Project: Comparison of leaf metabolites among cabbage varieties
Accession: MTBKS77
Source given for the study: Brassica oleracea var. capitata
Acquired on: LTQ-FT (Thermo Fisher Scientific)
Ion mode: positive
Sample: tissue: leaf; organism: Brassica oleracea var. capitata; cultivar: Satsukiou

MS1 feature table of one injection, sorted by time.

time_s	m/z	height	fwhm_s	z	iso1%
1042	381.035	2.5e4	35	-	-
1044	378.039	3.9e4	18	-	-
1047	266.232	4.0e4	102	-	-
1049	294.263	1.1e4	38	-	-
1049	811.438	6.0e3	15	-	-
1049	811.875	4.7e3	26	-	-
1054	536.197	1.8e4	11	-	-
1054	551.852	1.7e4	73	-	-
1054	641.270	1.2e4	62	-	-
1054	469.362	5.5e3	26	-	-
1056	549.181	1.3e4	11	-	-
1056	239.212	7.7e3	49	-	-
1058	198.185	1.2e4	18	-	-
1058	493.116	1.1e4	9	-	-
1058	1123.595	6.0e3	16	-	-
1061	1123.677	4.6e4	79	-	-
1063	308.000	1.2e4	19	-	-
1063	267.236	7.7e3	15	-	-
1065	876.259	1.7e4	11	-	-
1065	1101.736	8.7e3	36	-	-
1065	810.954	6.5e3	68	-	-
1067	382.029	2.0e4	23	-	-
1067	294.263	1.4e4	36	-	-
1067	224.185	1.3e4	31	-	-
1067	539.614	1.1e4	24	-	-
1067	142.097	9.4e3	24	-	-
1067	640.286	5.2e3	8	-	-
1067	378.018	3.8e3	24	-	-
1069	610.273	1.9e4	34	-	-
1069	380.037	1.4e4	22	-	-
1069	359.753	1.1e4	27	-	-
1069	379.045	5.5e3	31	-	-
1071	1139.651	1.3e4	66	-	-
1071	198.185	1.2e4	11	-	-
1071	309.997	1.1e4	49	-	-
1074	469.353	4.7e4	77	-	-
1074	382.029	2.1e4	11	-	-
1074	269.810	9.8e3	24	-	-
1074	359.744	9.3e3	24	-	-
1076	381.035	2.4e4	20	-	-
1076	309.997	8.3e3	23	-	-
1078	1146.753	2.4e4	60	1	71
1078	531.170	1.6e4	27	-	-
1078	541.280	1.4e4	52	-	-
1078	540.593	6.6e3	51	-	-
1080	551.351	2.1e4	8	-	-
1080	199.029	1.1e4	32	-	-
1080	539.627	1.1e4	24	-	-
1080	324.207	6.9e3	39	-	-
1080	469.339	6.5e3	45	-	-
1080	834.909	6.1e3	11	-	-
1082	308.000	1.3e4	9	-	-
1082	810.453	1.0e4	68	-	-
1082	611.263	7.1e3	47	-	-
1087	406.163	2.5e4	9	-	-
1087	249.206	1.6e4	38	-	-
1087	224.186	1.4e4	26	-	-
1087	811.877	7.6e3	58	-	-
1089	407.105	2.7e4	10	-	-
1091	198.185	1.1e4	54	-	-
1093	1125.682	1.7e4	25	-	-
1093	811.902	1.1e4	34	-	-
1095	386.047	4.1e4	9	-	-
1095	386.041	3.7e4	9	-	-
1095	382.029	1.7e4	16	-	-
1095	224.185	1.5e4	15	-	-
1095	1140.654	1.3e4	49	-	-
1095	610.296	1.3e4	22	-	-
1095	612.289	8.0e3	58	-	-
1098	355.100	3.9e4	12	-	-
1098	356.133	1.8e4	6	-	-
1098	406.153	1.1e4	19	-	-
1098	640.286	6.7e3	24	-	-
1098	381.027	6.1e3	10	-	-
1101	947.381	2.0e4	8	-	-
1101	441.097	1.7e4	8	-	-
1103	381.035	2.4e4	19	-	-
1104	541.281	1.5e4	23	-	-
1104	142.097	1.1e4	32	-	-
1104	812.419	1.1e4	27	-	-
1104	143.118	5.8e3	11	-	-
1106	458.126	4.0e4	7	-	-
1106	224.185	1.6e4	15	-	-
1106	493.117	1.1e4	32	-	-
1106	344.108	6.1e3	9	-	-
1110	495.114	1.2e4	34	-	-
1110	540.594	7.9e3	17	-	-
1110	811.438	6.0e3	15	-	-
1110	377.047	5.6e3	14	-	-
1114	387.128	2.2e4	8	-	-
1114	373.110	1.5e4	10	-	-
1114	294.263	1.2e4	27	-	-
1114	373.103	1.1e4	10	-	-
1116	381.035	2.4e4	22	-	-
1118	472.202	3.7e4	7	-	-
1118	380.037	1.2e4	5	-	-
1120	223.420	8.2e3	31	-	-
1120	381.026	5.2e3	27	-	-
1122	877.144	2.9e4	8	-	-
1122	957.151	2.2e4	8	-	-
1122	549.042	1.8e4	11	-	-
1122	974.117	1.6e4	8	-	-
1122	501.061	1.5e4	9	-	-
1122	1101.736	1.5e4	12	-	-
1122	223.422	1.1e4	27	-	-
1122	497.116	9.6e3	11	-	-
1123	249.206	2.0e4	21	-	-
1123	1049.451	1.8e4	12	2	116
1123	1104.707	1.1e4	22	-	-
1123	324.207	1.0e4	45	-	-
1128	382.031	1.5e4	11	-	-
1128	266.228	8.5e3	78	-	-
1134	1101.764	7.4e3	28	-	-
1136	224.185	1.4e4	31	-	-
1136	369.115	1.2e4	22	-	-
1136	834.407	9.4e3	41	-	-
1139	369.109	1.1e4	13	-	-
1141	570.217	2.2e4	8	-	-
1141	1118.764	9.4e3	50	-	-
1143	266.232	3.8e4	35	1	17
1143	379.044	8.2e3	69	-	-
1143	818.396	6.6e3	19	-	-
1145	199.029	1.5e4	19	-	-
1145	540.594	8.0e3	26	-	-
1147	294.263	9.1e3	36	-	-
1147	540.939	6.0e3	27	-	-
1149	382.029	2.2e4	52	-	-
1149	611.263	7.2e3	39	-	-
1149	1102.626	7.0e3	13	-	-
1152	432.280	3.1e4	9	-	-
1152	377.046	6.7e3	40	-	-
1154	381.035	2.4e4	26	-	-
1156	249.206	1.8e4	24	-	-
1156	811.901	1.3e4	17	-	-
1156	613.211	8.6e3	22	-	-
1156	143.118	6.9e3	24	-	-
1156	378.018	4.8e3	40	-	-
1158	470.356	1.9e4	40	-	-
1158	294.264	1.2e4	30	-	-
1160	404.151	2.9e4	9	-	-
1160	404.144	2.6e4	13	-	-
1160	995.401	2.0e4	9	-	-
1160	387.128	1.9e4	13	-	-
1160	1125.683	1.7e4	59	-	-
1160	404.160	1.6e4	9	-	-
1160	198.185	1.1e4	35	-	-
1162	1003.976	1.8e4	9	-	-
1162	308.000	1.6e4	21	-	-
1162	324.207	7.9e3	20	-	-
1165	556.094	1.5e4	9	-	-
1165	810.453	1.1e4	37	-	-
1165	391.284	1.1e4	70	-	-
1167	1140.655	1.3e4	74	-	-
1167	469.347	8.1e3	63	-	-
1169	387.197	4.3e4	11	-	-
1169	404.228	4.0e4	11	-	-
1169	387.191	3.6e4	8	-	-
1169	470.356	2.0e4	19	-	-
1169	309.997	1.1e4	98	-	-
1171	1147.756	1.6e4	54	-	-
1171	541.280	1.4e4	52	-	-
1171	1123.597	7.8e3	48	1	69
1171	469.339	7.8e3	89	-	-
1173	609.291	4.3e4	274	-	-
1173	551.351	1.9e4	20	-	-
1173	726.359	1.2e4	37	-	-
1173	1104.705	9.0e3	22	-	-
1175	224.185	1.5e4	20	-	-
1175	223.422	1.1e4	84	-	-
1178	540.593	6.4e3	9	-	-
1180	811.919	3.4e4	232	-	-
1180	236.185	7.3e3	26	-	-
1182	199.029	1.2e4	28	-	-
1184	379.043	8.0e3	30	-	-
1186	322.090	1.3e4	13	-	-
1186	1148.760	7.3e3	19	-	-
1186	540.928	4.1e3	35	-	-
1188	930.365	1.9e4	13	-	-
1188	249.206	1.5e4	39	-	-
1188	387.128	9.7e3	11	-	-
1188	1119.768	6.7e3	30	-	-
1188	377.046	6.6e3	13	-	-
1191	322.092	4.1e4	13	-	-
1191	339.118	2.2e4	11	-	-
1193	382.029	2.1e4	56	-	-
1193	380.037	1.2e4	54	-	-
1193	269.812	1.1e4	50	-	-
1193	198.185	1.0e4	39	-	-
1193	1102.621	8.9e3	41	-	-
1195	381.035	2.8e4	45	-	-
1195	556.105	2.2e4	8	-	-
1195	541.281	2.0e4	20	-	-
1195	324.207	1.0e4	50	-	-
1195	1101.735	6.6e3	13	-	-
1197	834.408	9.9e3	13	-	-
1197	1146.673	4.7e3	9	-	-
1199	640.285	7.6e3	52	-	-
1199	810.837	3.7e3	28	-	-
1201	235.185	6.6e3	18	-	-
1206	266.232	4.0e4	46	-	-
1206	470.356	2.6e4	30	-	-
1206	810.954	8.4e3	113	-	-
1210	610.273	1.6e4	33	-	-
1212	339.107	3.2e4	9	-	-
1212	308.000	1.3e4	30	-	-
1212	812.419	1.3e4	73	-	-
1214	381.035	2.7e4	13	-	-
1214	359.754	1.2e4	19	-	-
1214	539.618	1.1e4	15	-	-
1214	359.744	1.0e4	36	-	-
1214	294.263	9.6e3	33	-	-
1217	609.234	8.2e3	188	-	-
1219	266.232	4.3e4	49	-	-
1219	470.356	1.8e4	22	-	-
1219	235.173	7.4e3	145	-	-
1221	811.400	2.4e4	15	-	-
1221	610.305	7.9e3	243	-	-
1221	1101.763	6.5e3	17	-	-
1223	378.039	4.1e4	205	-	-
1226	772.266	3.7e4	11	-	-
1226	369.118	1.7e4	9	-	-
1226	249.206	1.6e4	20	-	-
1228	198.185	1.2e4	24	-	-
1228	199.029	1.1e4	19	-	-
1228	818.898	8.9e3	28	-	-
1228	215.850	8.5e3	18	-	-
1228	239.211	7.2e3	30	-	-
1231	496.105	3.4e4	9	-	-
1231	251.083	3.3e4	11	-	-
1231	513.132	2.7e4	11	-	-
1231	251.080	1.8e4	7	-	-
1231	811.903	1.2e4	22	-	-
1231	309.997	1.2e4	11	-	-
1231	223.425	7.8e3	22	-	-
1231	540.928	5.5e3	35	-	-
1233	251.087	7.8e3	9	-	-
1235	539.627	1.7e4	57	-	-
1235	611.276	7.3e3	26	-	-
1237	438.136	2.0e4	17	-	-
1237	236.181	1.5e4	21	-	-
1237	1148.757	1.0e4	26	-	-
1239	249.206	1.7e4	32	-	-
1239	324.207	1.0e4	32	-	-
1244	1104.703	6.8e3	24	-	-
1246	308.000	1.0e4	30	-	-
1246	379.046	6.3e3	26	-	-
1248	382.029	2.1e4	17	-	-
1248	418.018	1.7e4	8	-	-
1248	418.011	1.5e4	8	-	-
1248	1119.649	1.1e4	95	-	-
1248	381.029	5.9e3	25	-	-
1249	811.876	6.9e3	35	-	-
1251	470.356	2.6e4	148	-	-
1251	142.097	1.3e4	46	-	-
1253	541.281	2.1e4	41	-	-
1253	224.185	1.5e4	14	-	-
1253	199.029	1.2e4	48	-	-
1255	223.419	9.7e3	28	-	-
1258	1120.658	7.3e3	14	-	-
1258	195.088	4.0e3	21	-	-
1260	380.037	1.2e4	26	-	-
1260	1123.603	6.7e3	24	-	-
1262	325.139	3.2e4	5	-	-
1262	495.114	2.4e4	18	-	-
1262	916.387	2.3e4	8	-	-
1262	551.351	2.1e4	14	-	-
1262	308.110	1.9e4	7	-	-
1262	493.116	1.9e4	46	-	-
1262	382.029	1.8e4	15	-	-
1262	473.201	1.5e4	7	-	-
1262	142.097	8.4e3	19	-	-
1262	308.106	6.6e3	8	-	-
1262	207.159	6.5e3	13	-	-
1262	818.870	4.8e3	16	-	-
1263	540.593	6.4e3	37	-	-
1265	1000.146	1.9e4	9	-	-
1265	224.185	1.5e4	10	-	-
1265	294.264	1.2e4	28	-	-
1265	1101.736	7.7e3	22	-	-
1267	202.089	2.0e4	10	-	-
1269	249.206	1.6e4	12	-	-
1269	202.087	1.3e4	12	-	-
1271	540.604	6.1e3	44	-	-
1273	610.274	1.4e4	21	-	-
1275	143.118	5.8e3	24	-	-
1277	381.035	2.8e4	28	-	-
1277	612.208	2.2e4	205	-	-
1277	612.289	1.1e4	140	-	-
1279	811.902	1.4e4	36	-	-
1281	142.097	1.1e4	33	-	-
1281	1124.597	4.7e3	32	-	-
1284	1119.648	1.3e4	103	-	-
1284	1121.731	1.3e4	129	-	-
1284	239.211	6.5e3	48	-	-
1286	224.185	1.8e4	30	-	-
1286	379.029	1.0e4	95	-	-
1286	1118.763	9.1e3	76	-	-
1288	266.232	4.2e4	63	-	-
1288	641.270	1.5e4	117	-	-
1288	308.000	1.4e4	26	-	-
1292	249.206	1.7e4	43	-	-
1292	249.200	6.3e3	13	-	-
1298	198.185	1.2e4	45	-	-
1298	378.016	5.3e3	36	-	-
1298	382.038	4.5e3	20	-	-
1299	212.118	2.1e4	12	-	-
1299	308.000	9.9e3	20	-	-
1301	269.814	9.7e3	10	-	-
1301	834.908	6.4e3	26	-	-
1301	540.594	4.7e3	22	3	84
1303	610.296	1.2e4	17	-	-
1303	381.026	5.2e3	35	-	-
1305	382.029	2.0e4	37	-	-
1305	391.283	7.6e3	18	-	-
1307	758.250	4.4e4	9	1	48
1307	541.281	2.0e4	22	-	-
1307	267.236	6.3e3	13	-	-
1309	834.407	1.2e4	57	-	-
1316	381.035	2.8e4	28	-	-
1320	199.029	9.1e3	28	-	-
1322	1495.859	1.4e4	281	-	-
1322	377.046	8.2e3	18	-	-
1322	1123.594	7.6e3	24	-	-
1322	378.017	6.6e3	42	-	-
1325	143.118	6.5e3	21	-	-
1327	381.035	2.9e4	39	-	-
1327	1102.622	1.1e4	26	-	-
1327	360.150	5.7e3	36	-	-
1331	308.000	1.6e4	23	-	-
1331	249.206	1.3e4	11	-	-
1333	164.019	3.9e4	9	-	-
1333	164.017	7.0e3	11	-	-
1333	811.878	5.4e3	22	-	-
1335	269.813	1.0e4	40	-	-
1335	359.746	1.0e4	24	-	-
1335	727.363	9.2e3	46	-	-
1335	1123.607	7.4e3	20	-	-
1335	657.265	6.6e3	30	-	-
1338	164.020	3.7e4	9	-	-
1338	198.185	1.1e4	17	-	-
1340	495.113	1.7e4	35	-	-
1340	640.285	7.6e3	17	-	-
1342	1139.651	2.3e4	32	1	71
1342	541.281	1.9e4	17	-	-
1342	470.108	1.4e4	13	-	-
1342	215.850	9.9e3	22	-	-
1342	391.284	9.1e3	34	-	-
1344	378.039	4.4e4	113	-	-
1344	377.047	9.5e3	16	-	-
1346	199.029	1.2e4	40	-	-
1346	811.440	7.1e3	72	-	-
1346	540.593	5.7e3	30	-	-
1348	697.234	4.5e4	10	-	-
1348	551.351	2.4e4	48	-	-
1348	726.359	2.2e4	110	-	-
1348	142.097	9.0e3	20	-	-
1348	818.395	8.5e3	42	-	-
1348	1124.601	8.1e3	48	-	-
1348	1124.722	7.7e3	28	-	-
1348	376.021	4.4e3	38	-	-
1354	469.353	4.6e4	20	-	-
1354	359.751	1.2e4	50	-	-
1354	249.206	1.1e4	13	-	-
1356	1121.733	1.2e4	16	-	-
1356	1123.598	9.1e3	108	-	-
1356	235.173	6.4e3	69	-	-
1358	818.914	1.8e4	112	-	-
1358	324.207	1.2e4	90	-	-
1358	834.407	9.2e3	14	-	-
1358	379.043	7.1e3	18	-	-
1360	224.185	1.8e4	50	-	-
1360	198.185	1.2e4	32	-	-
1360	1104.705	8.2e3	10	-	-
1362	540.927	8.1e3	22	-	-
1362	278.045	5.5e3	14	-	-
1364	142.097	1.4e4	17	-	-
1364	626.279	8.4e3	17	-	-
1366	249.206	1.9e4	13	-	-
1366	551.853	1.9e4	109	-	-
1366	810.954	7.9e3	124	-	-
1368	382.029	2.0e4	46	-	-
1370	266.232	4.2e4	53	-	-
1370	610.273	1.8e4	115	-	-
1373	1125.684	2.6e4	36	-	-
1373	351.154	2.2e4	14	-	-
1373	1123.720	6.2e3	19	-	-
1375	320.111	2.8e4	16	-	-
1375	411.139	2.8e4	11	-	-
1375	323.130	2.4e4	12	-	-
1375	962.959	2.0e4	11	2	70
1375	500.177	1.5e4	11	-	-
1375	633.169	1.5e4	9	-	-
1375	635.145	1.3e4	9	-	-
1375	223.419	1.1e4	51	-	-
1378	683.125	1.9e4	12	-	-
1378	914.318	1.8e4	16	-	-
1378	681.127	1.7e4	12	-	-
1378	915.352	1.1e4	9	-	-
1378	377.047	8.6e3	19	-	-
1378	235.185	5.8e3	12	-	-
